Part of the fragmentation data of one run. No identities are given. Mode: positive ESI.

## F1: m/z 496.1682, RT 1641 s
strong (>30%): 184.073 210.185 227.211 240.268
medium (5-30%): 104.106 128.953 208.170 225.197
weak (<5%): 123.117

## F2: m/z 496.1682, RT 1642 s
strong (>30%): 210.158 227.187 478.431 479.481
medium (5-30%): 184.094 208.214 225.176 257.160 411.155 414.466 436.495 437.377 438.407 461.403 464.545 477.422
weak (<5%): 351.278 448.510 450.416 460.327

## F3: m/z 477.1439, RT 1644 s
strong (>30%): 459.394 460.448
medium (5-30%): 195.117 289.218 377.301 395.153 403.355 415.446 417.386 418.460 419.375 431.475 433.417 441.425 442.303 445.506 458.380 468.573
weak (<5%): 404.413 420.417 434.411 444.529

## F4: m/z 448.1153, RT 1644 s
strong (>30%): 294.315 343.014 344.015 362.025
medium (5-30%): 128.953 147.065 149.044 150.043 151.040 327.980 342.017 360.027 361.025 430.369
weak (<5%): 109.100 149.062 206.115

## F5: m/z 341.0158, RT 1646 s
strong (>30%): 341.017
medium (5-30%): 324.986
weak (<5%): 128.953

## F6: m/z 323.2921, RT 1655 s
strong (>30%): 109.101 113.059 123.116 137.132 323.291
medium (5-30%): 95.085 111.116 123.080 127.075 137.096 141.091 151.111 151.148 155.106 165.127 165.164 169.122 179.143 179.179 197.153 277.288 305.283

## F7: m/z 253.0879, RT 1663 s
strong (>30%): 192.964 194.923 210.924 235.130
medium (5-30%): 95.053 125.093 137.165 138.119 151.070 165.136 168.942 175.061 177.043 179.133 196.025 197.101 207.136 217.158 236.183
weak (<5%): 121.045 149.111 191.146

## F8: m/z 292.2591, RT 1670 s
strong (>30%): 274.239 275.245
medium (5-30%): 125.074 129.009 131.062 149.114 193.145 204.105 205.154 207.056 208.228 222.189 232.191 233.086 235.172 247.170 251.174 257.225 264.252 265.171 271.264 273.252

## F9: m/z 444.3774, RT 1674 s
strong (>30%): 300.330 426.463
medium (5-30%): 301.366 311.364 314.337 325.382 327.346 341.100 359.032 371.404 384.386 385.322 386.438 388.316 398.455 399.300 408.397 412.402 427.454 429.162
weak (<5%): 109.030 318.093

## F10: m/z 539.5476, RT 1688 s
strong (>30%): 270.278 344.116
medium (5-30%): 128.953 192.997 237.186 345.117 351.414 447.198
weak (<5%): 90.091 118.141 126.116 138.974

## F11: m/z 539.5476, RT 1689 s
strong (>30%): 270.245
medium (5-30%): 344.120 345.101 521.481 522.380
weak (<5%): 479.374

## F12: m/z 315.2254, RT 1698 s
strong (>30%): 296.308 297.299
medium (5-30%): 97.094 117.053 187.081 193.137 212.145 217.132 241.215 255.175 259.150 267.180 269.148 271.161 283.219 298.303
weak (<5%): 123.071 213.031 231.150 268.264

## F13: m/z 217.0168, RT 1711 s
strong (>30%): 154.986 157.014 173.094 199.137
medium (5-30%): 95.038 115.027 147.086 157.960 174.946 175.988 189.218 199.985

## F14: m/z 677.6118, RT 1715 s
strong (>30%): 311.374 350.335 565.569 659.708
medium (5-30%): 184.001 309.055 349.396 409.335 536.584 543.595 557.438 564.544 591.008 592.325 593.351 617.456 618.498 619.459 634.715 647.611 660.624 661.661

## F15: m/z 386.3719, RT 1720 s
strong (>30%): 368.352 369.356
medium (5-30%): 326.303 330.277 356.412
weak (<5%): 218.150 342.313 350.420

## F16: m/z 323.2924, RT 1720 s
strong (>30%): 95.085 109.101 113.059 123.116 137.132 151.148 155.106 165.163 305.283 323.291
medium (5-30%): 97.101 111.116 123.080 127.075 137.096 151.111 165.127 179.143 179.179 183.137 277.288 287.273

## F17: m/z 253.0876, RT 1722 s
strong (>30%): 192.965 195.068 210.975 235.117
medium (5-30%): 59.021 111.042 151.070 174.994 178.128 196.157 197.185 207.155 217.104 236.134
weak (<5%): 109.088 123.119 138.143

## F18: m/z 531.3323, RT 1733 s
strong (>30%): 475.259
medium (5-30%): 101.981 127.891 128.952 134.993 233.157 247.741 309.159 332.922 361.270 373.200 441.254 478.283

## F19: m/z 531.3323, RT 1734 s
strong (>30%): 475.299 513.379
medium (5-30%): 361.353 471.379 472.703 473.396 495.534 499.397 514.457
weak (<5%): 488.716

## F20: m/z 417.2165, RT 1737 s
strong (>30%): 361.178
medium (5-30%): 305.054 319.149 363.177 375.196 399.295

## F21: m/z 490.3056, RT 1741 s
strong (>30%): 458.374 472.342 473.349
medium (5-30%): 404.987 405.971 418.181 430.310 432.407 434.316 447.169 455.275 460.543 462.392 481.404
weak (<5%): 348.260 357.653 396.139 402.187 403.074 427.391 454.220 482.264

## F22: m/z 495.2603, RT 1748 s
strong (>30%): 435.315 439.325 477.429
medium (5-30%): 239.115 240.174 289.138 365.337 410.033 411.055 413.229 421.358 422.458 437.300 440.263 448.461 451.217 452.103 459.347 462.458 463.459 478.421 486.824

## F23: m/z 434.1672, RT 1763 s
strong (>30%): 237.035 385.075
medium (5-30%): 416.955

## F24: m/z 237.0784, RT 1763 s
strong (>30%): 116.968 195.036 237.079
weak (<5%): 134.978

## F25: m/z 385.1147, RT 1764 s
strong (>30%): 163.060
medium (5-30%): 149.045 181.071 281.050 299.061
weak (<5%): 237.079 297.045

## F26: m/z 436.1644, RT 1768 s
strong (>30%): 387.087
medium (5-30%): 236.956 238.053 238.994 417.403 419.265

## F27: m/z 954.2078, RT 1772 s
strong (>30%): 580.189
medium (5-30%): 339.982 598.148

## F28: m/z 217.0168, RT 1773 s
strong (>30%): 155.070 156.999 173.026 199.051
medium (5-30%): 111.090 114.970 129.118 156.023 157.912 161.055 174.030 175.013 175.978 189.057
weak (<5%): 114.105 121.012

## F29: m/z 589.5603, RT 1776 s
strong (>30%): 306.257
medium (5-30%): 504.423 529.502 531.366 545.247 571.455 572.511 573.474
weak (<5%): 501.536 546.163

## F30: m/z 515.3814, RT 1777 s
strong (>30%): 497.470 498.249
medium (5-30%): 309.229 321.213 374.408 395.435 415.243 431.119 433.226 441.327 453.681 455.146 456.168 457.368 459.332 471.893 473.370 479.268 483.513 485.555 487.535 496.570

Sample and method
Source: Homo sapiens
MS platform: LTQ Orbitrap Velos
Run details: method: lipidomics, positive mode; material: Calu-3 2B4 cells; treatment: MERS-CoV delta35 mutant infection; time: 0 hours
Title: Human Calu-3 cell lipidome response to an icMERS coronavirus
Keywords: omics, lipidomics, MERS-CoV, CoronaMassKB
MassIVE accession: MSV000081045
